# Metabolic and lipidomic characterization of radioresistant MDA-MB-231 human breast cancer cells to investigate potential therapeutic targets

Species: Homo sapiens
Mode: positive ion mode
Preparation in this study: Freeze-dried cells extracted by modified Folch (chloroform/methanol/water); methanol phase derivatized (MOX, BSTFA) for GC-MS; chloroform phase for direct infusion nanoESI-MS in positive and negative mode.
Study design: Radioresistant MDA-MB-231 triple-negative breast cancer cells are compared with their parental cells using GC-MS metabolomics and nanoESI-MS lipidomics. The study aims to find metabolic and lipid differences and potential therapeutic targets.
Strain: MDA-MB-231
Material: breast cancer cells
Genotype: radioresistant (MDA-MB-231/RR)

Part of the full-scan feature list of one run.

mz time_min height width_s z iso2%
506.6 0.30 1.2e5 3 - -
784.6 0.31 3.1e4 5 - -
592.9 0.31 4.4e4 11 - -
720.4 0.31 4.2e4 5 - -
595.1 0.31 3.8e4 1 - -
985.4 0.31 3.4e4 5 - -
820.4 0.31 3.1e4 2 - -
578.9 0.31 3.7e4 12 - -
585.3 0.31 3.3e4 2 - -
758.6 0.31 4.7e4 8 - -
746.4 0.31 3.5e4 5 - -
611.3 0.31 3.4e4 7 - -
1013.9 0.31 2.9e4 3 - -
895.7 0.31 2.9e4 8 - -
786.5 0.32 9.0e4 4 - -
786.0 0.32 5.4e4 1 - -
732.5 0.32 5.2e4 5 - -
1013.5 0.32 4.8e4 2 - -
816.4 0.32 3.4e4 4 - -
1011.4 0.32 1.1e5 6 - -
818.9 0.32 6.0e4 9 - -
594.9 0.32 5.3e4 10 - -
507.6 0.32 5.0e4 4 1 -
610.8 0.32 4.6e4 5 1 -
703.6 0.32 3.1e4 10 - -
1010.1 0.32 3.3e4 3 - -
759.9 0.32 3.2e4 1 - -
782.5 0.32 3.2e4 7 - -
805.0 0.32 2.7e4 7 - -
803.0 0.32 9.8e4 11 - -
585.1 0.33 3.9e4 4 - -
626.9 0.33 3.0e4 4 - -
563.2 0.33 2.7e4 8 - -
684.1 0.33 2.7e4 3 - -
608.7 0.33 4.1e4 4 - -
578.6 0.33 3.3e4 13 - -
782.6 0.33 2.8e4 7 - -
895.0 0.33 2.8e4 4 - -
614.8 0.33 2.8e4 9 - -
799.9 0.33 3.2e4 3 - -
532.2 0.33 3.2e4 8 - -
1013.2 0.33 4.7e4 11 - -
801.5 0.33 4.6e4 3 - -
609.8 0.33 3.5e4 6 - -
768.4 0.33 2.9e4 7 1 -
810.5 0.33 2.7e4 4 - -
592.7 0.33 3.3e4 7 - -
584.7 0.33 2.8e4 3 - -
804.1 0.34 5.6e4 3 - -
592.4 0.34 3.1e4 5 - -
1011.3 0.34 1.1e5 1 - -
801.3 0.34 7.5e4 8 - -
819.3 0.34 5.6e4 7 - -
786.1 0.34 5.1e4 1 - -
703.3 0.34 2.7e4 10 - -
1010.8 0.34 8.3e4 5 - -
507.6 0.34 4.1e4 3 - -
789.3 0.34 3.0e4 6 - -
594.5 0.35 4.3e4 3 - -
788.6 0.35 5.4e4 5 - -
820.0 0.35 3.9e4 4 - -
833.1 0.35 2.8e4 9 - -
786.6 0.35 9.7e4 8 - -
761.5 0.35 6.6e4 10 - -
784.7 0.35 2.9e4 5 - -
1035.6 0.35 2.8e4 4 - -
819.7 0.35 4.8e4 9 1 -
720.4 0.35 4.4e4 5 - -
610.7 0.35 4.3e4 10 - -
761.1 0.36 4.2e4 2 - -
833.0 0.36 2.7e4 5 - -
818.4 0.36 4.4e4 5 - -
819.4 0.36 4.4e4 1 - -
506.7 0.36 1.1e5 2 - -
786.9 0.36 8.9e4 6 - -
761.7 0.36 4.6e4 1 1 -
611.0 0.36 3.9e4 1 - -
1010.9 0.36 8.1e4 1 - -
802.3 0.37 8.0e4 9 - -
576.9 0.37 2.9e4 5 - -
626.0 0.37 2.8e4 9 - -
803.3 0.37 8.7e4 8 - -
758.6 0.37 4.1e4 4 - -
782.6 0.37 3.2e4 8 - -
507.6 0.37 4.5e4 3 - -
609.8 0.37 3.2e4 3 - -
612.8 0.37 2.8e4 6 - -
1011.2 0.37 1.2e5 11 - -
788.4 0.37 5.8e4 10 - -
1012.7 0.37 6.1e4 3 - -
1010.4 0.37 4.6e4 6 - -
687.1 0.37 3.4e4 2 - -
804.4 0.38 5.6e4 8 - -
608.3 0.38 3.0e4 8 - -
578.4 0.38 3.0e4 3 - -
611.3 0.38 2.9e4 2 - -
757.9 0.38 2.9e4 4 - -
786.0 0.38 4.3e4 2 - -
624.8 0.38 2.7e4 4 - -
578.7 0.38 3.5e4 6 - -
815.2 0.38 2.8e4 3 - -
799.8 0.38 2.8e4 9 - -
507.6 0.39 5.3e4 6 - -
563.1 0.39 3.1e4 5 - -
593.9 0.39 2.8e4 9 - -
732.5 0.39 5.2e4 4 - -
784.6 0.39 2.9e4 8 - -
774.6 0.39 2.7e4 7 - -
800.4 0.39 5.3e4 5 - -
1010.3 0.39 3.8e4 4 - -
818.4 0.39 4.0e4 2 - -
1009.7 0.39 3.6e4 5 - -
585.1 0.39 3.6e4 4 - -
801.2 0.40 7.9e4 6 - -
800.1 0.40 3.6e4 2 - -
1036.0 0.40 2.8e4 6 1 -
1012.3 0.40 8.9e4 9 - -
895.9 0.40 4.0e4 1 1 -
585.1 0.40 3.8e4 8 - -
1013.7 0.40 3.3e4 1 - -
625.0 0.40 3.3e4 4 - -
759.9 0.40 3.2e4 2 - -
733.5 0.40 3.1e4 8 - -
816.1 0.40 2.8e4 12 - -
762.6 0.40 3.1e4 7 - -
610.0 0.40 3.3e4 7 - -
746.5 0.40 3.0e4 5 - -
802.1 0.41 7.1e4 12 - -
613.0 0.41 3.1e4 11 - -
895.6 0.41 2.9e4 14 1 -
761.5 0.41 6.1e4 4 - -
611.4 0.41 3.0e4 4 - -
837.2 0.41 2.8e4 1 - -
803.4 0.41 8.5e4 1 - -
895.3 0.41 3.9e4 1 - -
718.5 0.41 2.8e4 5 - -
506.6 0.41 1.2e5 10 - -
1009.3 0.41 3.8e4 15 - -
818.7 0.42 6.1e4 7 - -
786.1 0.42 5.9e4 2 - -
768.5 0.42 3.3e4 5 - -
532.2 0.42 3.1e4 8 - -
760.7 0.42 9.4e4 1 - -
758.7 0.42 4.4e4 3 - -
610.8 0.42 4.2e4 9 - -
802.6 0.42 9.3e4 8 - -
732.5 0.42 5.4e4 4 1 -
818.3 0.42 4.2e4 5 - -
594.8 0.42 3.7e4 11 - -
746.4 0.42 3.2e4 3 - -
790.3 0.43 2.8e4 11 1 -
1011.3 0.43 1.1e5 16 - -
720.3 0.43 4.3e4 7 1 -
610.0 0.43 3.2e4 5 - -
789.4 0.43 2.9e4 2 - -
627.0 0.43 2.8e4 6 - -
1043.3 0.43 3.1e4 1 1 -
817.2 0.43 3.4e4 4 - -
758.3 0.43 3.5e4 5 - -
803.8 0.44 7.3e4 5 1 -
788.3 0.44 6.4e4 11 1 -
611.6 0.44 2.9e4 5 - -
563.1 0.44 2.9e4 8 - -
625.0 0.44 2.8e4 7 - -
1012.5 0.44 9.2e4 5 - -
578.8 0.44 3.6e4 14 - -
798.8 0.44 2.9e4 3 - -
1011.0 0.44 7.8e4 3 - -
746.6 0.44 3.5e4 5 1 -
734.6 0.44 3.3e4 9 - -
805.3 0.44 2.8e4 4 - -
895.8 0.45 3.0e4 20 - -
607.0 0.45 2.8e4 4 - -
1013.5 0.45 4.1e4 2 - -
762.8 0.45 2.8e4 4 - -
734.4 0.45 2.8e4 7 - -
760.0 0.45 5.5e4 2 - -
592.9 0.46 3.7e4 10 - -
576.6 0.46 2.8e4 4 - -
787.6 0.46 8.4e4 16 - -
761.4 0.46 5.9e4 4 - -
759.5 0.46 2.8e4 6 - -
801.0 0.46 7.5e4 17 - -
758.8 0.46 3.2e4 1 - -
786.5 0.46 9.8e4 2 - -
761.1 0.46 3.7e4 1 - -
592.9 0.46 3.3e4 11 - -
733.5 0.46 2.9e4 6 - -
788.2 0.47 5.4e4 1 - -
800.1 0.47 4.2e4 3 - -
758.5 0.47 3.9e4 2 - -
703.5 0.47 3.1e4 12 - -
732.5 0.47 5.6e4 5 - -
1013.2 0.47 5.1e4 4 - -
835.2 0.47 3.0e4 3 - -
775.2 0.48 2.9e4 4 - -
585.5 0.48 2.9e4 2 - -
787.2 0.48 9.1e4 2 - -
803.9 0.48 5.8e4 6 - -
594.9 0.48 3.9e4 3 - -
